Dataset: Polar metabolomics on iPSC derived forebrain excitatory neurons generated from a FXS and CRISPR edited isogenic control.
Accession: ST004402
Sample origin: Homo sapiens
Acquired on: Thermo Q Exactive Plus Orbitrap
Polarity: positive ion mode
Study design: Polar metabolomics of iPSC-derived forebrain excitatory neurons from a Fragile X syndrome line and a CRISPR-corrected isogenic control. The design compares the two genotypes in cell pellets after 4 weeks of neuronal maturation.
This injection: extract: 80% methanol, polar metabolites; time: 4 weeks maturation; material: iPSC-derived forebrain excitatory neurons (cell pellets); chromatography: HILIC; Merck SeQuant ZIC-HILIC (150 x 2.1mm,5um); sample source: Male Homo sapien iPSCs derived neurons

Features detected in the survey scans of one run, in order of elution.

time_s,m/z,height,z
493,72.056,1.4e5,-
493,87.100,1.3e5,-
493,82.066,5.8e4,-
494,221.186,1.2e5,-
494,124.041,9.7e4,-
494,235.180,9.7e4,-
494,180.102,9.3e4,-
494,87.079,9.2e4,-
494,237.196,8.8e4,-
494,129.055,7.4e4,-
494,184.097,6.9e4,-
494,195.088,6.9e4,-
494,152.022,6.2e4,-
496,139.018,4.4e5,-
496,370.052,8.9e4,-
496,210.055,8.2e4,-
496,233.113,8.1e4,-
496,230.122,8.1e4,-
496,208.133,6.2e4,-
497,252.107,1.3e5,-
497,104.111,1.3e5,-
497,117.102,9.0e4,-
497,405.199,8.7e4,-
497,141.102,5.9e4,-
499,97.992,3.0e5,-
499,448.143,1.2e5,-
499,222.112,1.0e5,-
499,104.104,8.7e4,-
499,89.108,7.2e4,-
499,112.076,5.9e4,-
500,348.070,4.1e5,-
500,110.060,1.2e5,-
500,197.129,5.6e4,-
500,446.168,5.3e4,-
500,186.076,5.0e4,-
500,180.044,4.6e4,-
502,229.118,4.6e5,-
502,130.044,2.7e5,-
502,402.128,2.2e5,-
502,216.066,1.0e5,-
502,687.101,8.7e4,-
502,182.092,7.5e4,-
502,234.185,7.4e4,-
502,240.142,6.9e4,-
502,204.087,6.2e4,-
502,159.076,5.9e4,-
503,130.045,3.3e5,-
503,169.986,2.1e5,-
503,130.044,2.0e5,-
503,331.092,1.0e5,-
503,359.091,9.1e4,-
503,126.066,8.5e4,-
503,186.124,7.7e4,-
503,153.102,7.7e4,-
503,213.022,7.1e4,-
503,708.079,7.1e4,-
503,130.064,6.9e4,-
503,126.092,6.5e4,-
503,148.004,6.1e4,-
503,130.040,5.3e4,-
503,147.135,4.7e4,-
503,116.073,4.5e4,-
503,734.569,4.4e4,-
503,367.164,4.4e4,-
503,91.095,4.1e4,-
503,195.113,3.8e4,-
504,332.562,4.4e5,2
504,542.068,1.3e5,-
504,112.040,1.1e5,-
504,315.115,1.1e5,-
504,73.790,8.5e4,-
504,428.037,8.5e4,-
504,353.074,8.0e4,-
504,315.127,7.2e4,-
504,85.042,6.7e4,-
504,383.217,6.1e4,-
504,106.112,5.6e4,-
504,138.091,5.1e4,-
504,316.055,4.5e4,-
504,174.149,3.7e4,-
504,129.070,2.8e4,-
506,686.098,2.7e5,-
506,189.123,2.2e5,-
506,185.032,1.7e5,-
506,210.072,1.5e5,-
506,226.050,1.3e5,-
506,118.082,8.5e4,-
506,209.038,8.3e4,-
506,97.040,7.0e4,-
506,406.132,7.0e4,-
506,172.133,6.3e4,-
506,165.139,5.9e4,-
506,197.056,5.9e4,-
506,358.164,5.8e4,-
506,252.144,5.6e4,-
506,207.014,5.4e4,-
506,215.094,5.4e4,-
506,209.033,5.2e4,-
506,152.071,5.0e4,-
506,524.058,4.9e4,-
506,133.101,4.9e4,-
506,275.103,3.7e4,-
506,533.156,2.7e4,-
507,148.073,4.4e5,-
507,337.097,1.0e5,-
507,157.988,8.7e4,-
507,89.071,6.2e4,-
507,150.091,4.5e4,-
507,101.116,3.9e4,-
507,225.016,3.7e4,-
507,111.068,3.7e4,-
509,130.054,2.6e5,-
509,156.991,2.1e5,-
509,154.087,1.0e5,-
509,139.050,6.4e4,-
509,400.244,6.3e4,-
509,114.111,6.1e4,-
509,209.128,5.3e4,-
509,238.144,4.7e4,-
509,237.164,4.3e4,-
509,175.144,3.3e4,-
510,144.982,4.0e5,-
510,87.044,3.7e5,-
510,147.084,2.5e5,-
510,85.029,1.1e5,-
510,261.144,1.0e5,-
510,128.082,8.5e4,-
510,181.097,6.0e4,-
510,173.092,3.4e4,-
510,279.101,3.2e4,-
510,257.148,3.1e4,-
510,164.092,3.1e4,-
512,155.043,1.5e5,-
512,119.118,5.3e4,-
512,128.107,4.0e4,-
512,73.085,3.8e4,-
512,135.081,3.3e4,-
513,87.056,1.7e5,-
513,381.079,1.6e5,1
513,142.134,1.3e5,-
513,158.986,9.4e4,-
513,268.103,9.3e4,-
513,100.040,5.5e4,-
513,167.118,5.5e4,-
513,212.087,4.6e4,-
513,283.122,3.1e4,-
515,177.025,2.3e5,-
515,212.053,1.0e5,-
515,214.082,7.2e4,-
515,115.964,5.8e4,-
515,122.007,4.2e4,-
515,96.064,2.9e4,-
515,326.280,2.7e4,-
516,190.071,4.6e5,1
516,128.954,2.7e5,-
516,473.119,1.8e5,-
516,172.060,1.6e5,-
516,126.055,1.4e5,-
516,124.041,8.1e4,-
516,234.035,8.0e4,-
516,117.066,7.9e4,-
516,360.150,6.1e4,-
516,387.087,6.0e4,-
516,246.181,5.8e4,-
516,199.108,4.4e4,-
516,137.984,3.3e4,-
516,204.087,2.5e4,-
517,111.092,4.3e5,-
517,80.050,2.5e5,-
517,146.980,1.9e5,-
517,118.082,8.9e4,-
517,104.104,7.2e4,-
517,242.079,7.1e4,-
517,98.097,5.9e4,-
517,212.128,4.6e4,-
517,149.096,3.9e4,-
517,166.134,3.6e4,-
517,186.112,3.4e4,-
517,149.071,3.1e4,-
517,156.066,3.0e4,-
519,112.051,1.1e5,-
519,183.044,3.8e4,-
519,96.958,3.0e4,-
520,156.042,2.1e5,-
520,130.123,1.6e5,-
520,104.060,9.0e4,-
520,226.082,5.5e4,-
520,200.041,5.1e4,-
520,253.023,3.9e4,-
520,166.123,3.9e4,-
522,178.059,4.6e5,-
522,150.014,3.0e5,-
522,87.047,1.2e5,-
522,374.037,6.9e4,-
522,232.040,6.5e4,-
522,137.071,4.5e4,-
522,165.102,4.0e4,-
522,140.126,3.8e4,-
522,169.072,3.8e4,-
522,164.070,3.3e4,-
522,137.059,3.3e4,-
522,208.170,3.2e4,-
523,79.042,3.1e5,-
523,111.075,2.5e5,-
523,352.054,1.1e5,-
523,138.066,8.8e4,-
523,214.006,8.0e4,-
523,180.062,6.9e4,-
523,182.081,6.0e4,-
523,112.076,4.9e4,-
523,155.081,4.8e4,-
523,83.086,4.0e4,-
523,109.101,3.9e4,-
523,180.138,3.9e4,-
523,233.124,3.7e4,-
525,80.050,4.4e5,-
525,105.068,2.1e5,-
525,361.183,9.2e4,-
525,118.091,8.4e4,-
525,297.054,8.4e4,-
525,82.066,8.2e4,-
525,142.086,8.0e4,-
525,138.103,7.4e4,-
525,70.037,5.8e4,-
525,133.105,5.3e4,-
525,94.066,4.5e4,-
525,182.048,4.4e4,-
525,201.160,3.8e4,-
525,170.117,3.7e4,-
526,330.073,4.5e5,1
526,212.105,8.4e4,-
526,190.051,7.8e4,-
526,182.092,6.1e4,-
526,170.092,5.2e4,-
526,180.033,4.9e4,-
526,263.175,4.8e4,-
526,169.142,4.1e4,-
526,140.986,3.1e4,-
526,183.113,2.9e4,-
528,170.042,2.3e5,-
528,315.158,1.7e5,-
528,271.132,1.1e5,-
528,355.042,1.1e5,-
528,383.038,1.0e5,-
528,291.050,8.6e4,-
528,384.115,7.5e4,-
528,101.060,5.9e4,-
528,244.165,5.5e4,-
528,245.074,5.4e4,-
528,203.114,5.0e4,-
528,204.066,4.3e4,-
529,317.083,2.0e5,-
529,157.074,1.9e5,-
529,333.060,1.9e5,-
529,85.029,1.4e5,-
529,345.077,1.3e5,-
529,339.065,1.3e5,-
529,367.059,1.1e5,-
529,145.097,1.1e5,-
529,227.034,1.1e5,-
529,389.052,9.8e4,-
529,148.069,9.7e4,-
529,195.088,7.1e4,-
529,124.076,5.4e4,-
530,250.093,4.6e5,1
530,328.111,4.1e5,1
530,260.027,2.3e5,-
530,93.045,1.8e5,-
530,198.053,1.4e5,-
530,208.064,1.1e5,-
530,272.172,9.3e4,-
530,351.033,8.8e4,-
530,167.154,8.3e4,-
530,206.025,7.2e4,-
530,160.097,6.7e4,-
530,170.129,5.6e4,-
530,166.098,4.8e4,-
530,129.055,4.2e4,-
532,123.055,4.5e5,-
532,76.040,4.4e5,-
532,249.108,3.0e5,-
532,245.113,2.7e5,-
532,149.058,1.9e5,-
532,131.034,1.8e5,-
532,361.056,1.7e5,-
532,248.113,1.5e5,-
532,340.028,9.5e4,-
532,417.049,8.5e4,-
532,111.068,7.3e4,-
532,416.373,6.2e4,-
533,421.111,2.5e5,-
533,158.045,2.4e5,-
533,298.097,1.5e5,-
533,124.041,1.4e5,-
533,397.069,7.9e4,-
533,246.156,7.3e4,-
535,381.103,4.7e5,-
535,403.085,3.8e5,-
535,159.076,2.9e5,-
536,184.042,1.7e5,-
536,131.162,1.1e5,-
538,176.103,2.2e5,-
538,264.047,1.6e5,-
538,381.091,9.7e4,-
538,263.049,9.2e4,-
538,264.054,8.6e4,-
539,367.163,2.7e5,-
539,284.032,2.3e5,-
539,484.628,1.8e5,-
539,378.625,1.1e5,-
539,469.657,1.0e5,-
539,182.866,9.9e4,-
540,397.103,1.8e5,-
540,582.210,1.4e5,-
542,572.187,3.9e5,-
542,98.060,3.1e5,-
542,166.026,2.4e5,-
542,480.652,1.8e5,-
542,185.293,1.1e5,-
542,71.073,8.2e4,-
543,184.094,3.9e5,-
543,405.095,1.4e5,-
543,263.054,1.4e5,-
543,80.973,8.7e4,-
543,91.784,8.3e4,-
545,294.580,3.7e5,-
545,378.124,3.2e5,-
545,184.039,2.6e5,-
545,286.591,2.4e5,-
545,386.112,2.2e5,-
545,184.104,2.2e5,-
545,140.011,2.2e5,-
545,308.579,2.0e5,-
545,184.108,1.9e5,-
545,179.154,1.6e5,-
545,116.034,1.6e5,-
545,184.111,1.4e5,-
545,339.080,1.4e5,-
545,592.162,1.1e5,-
545,230.991,8.9e4,-
545,100.051,6.3e4,-
546,449.088,2.0e5,-
546,361.074,1.2e5,-
546,373.030,1.2e5,-
546,221.186,1.2e5,-
546,119.084,1.1e5,-
546,411.102,8.1e4,-
548,70.066,2.9e5,-
548,183.995,2.5e5,-
548,178.009,1.1e5,-
549,184.091,1.9e5,-
550,600.208,9.1e4,-
550,212.104,7.9e4,-
550,168.964,4.4e4,-
552,428.036,3.6e5,-
552,265.079,1.3e5,-
553,417.143,4.4e5,1
553,184.101,1.8e5,-
553,280.103,1.7e5,-
553,278.087,1.2e5,-
553,149.096,5.5e4,-
553,450.018,5.5e4,-
555,296.097,1.8e5,-
555,395.109,1.7e5,-
555,439.073,7.5e4,-
555,205.082,7.4e4,-
555,215.094,7.1e4,-
556,245.113,2.1e5,-
556,511.096,7.9e4,-
556,340.028,5.8e4,-
556,210.112,5.4e4,-
556,428.178,4.3e4,-
558,608.089,2.5e5,1
558,228.037,1.6e5,-
558,234.025,1.3e5,-
558,630.070,1.1e5,-
558,417.091,1.1e5,-
558,87.092,9.2e4,-
558,325.154,5.7e4,-
558,268.029,5.3e4,-
558,423.079,5.0e4,-
558,76.040,3.8e4,-
558,267.127,3.7e4,-
558,813.135,3.5e4,-
558,155.082,3.2e4,-
559,216.014,2.6e5,-
559,138.055,2.3e5,-
559,112.051,2.0e5,-
559,182.085,1.8e5,-
559,136.048,1.7e5,-
559,190.051,1.3e5,-
559,227.125,1.1e5,-
559,237.996,1.1e5,-
559,157.988,8.2e4,-
559,405.009,7.6e4,-
559,198.080,7.4e4,-
559,140.068,6.8e4,-
559,220.040,6.5e4,-
559,495.120,5.4e4,-
559,281.128,5.4e4,-
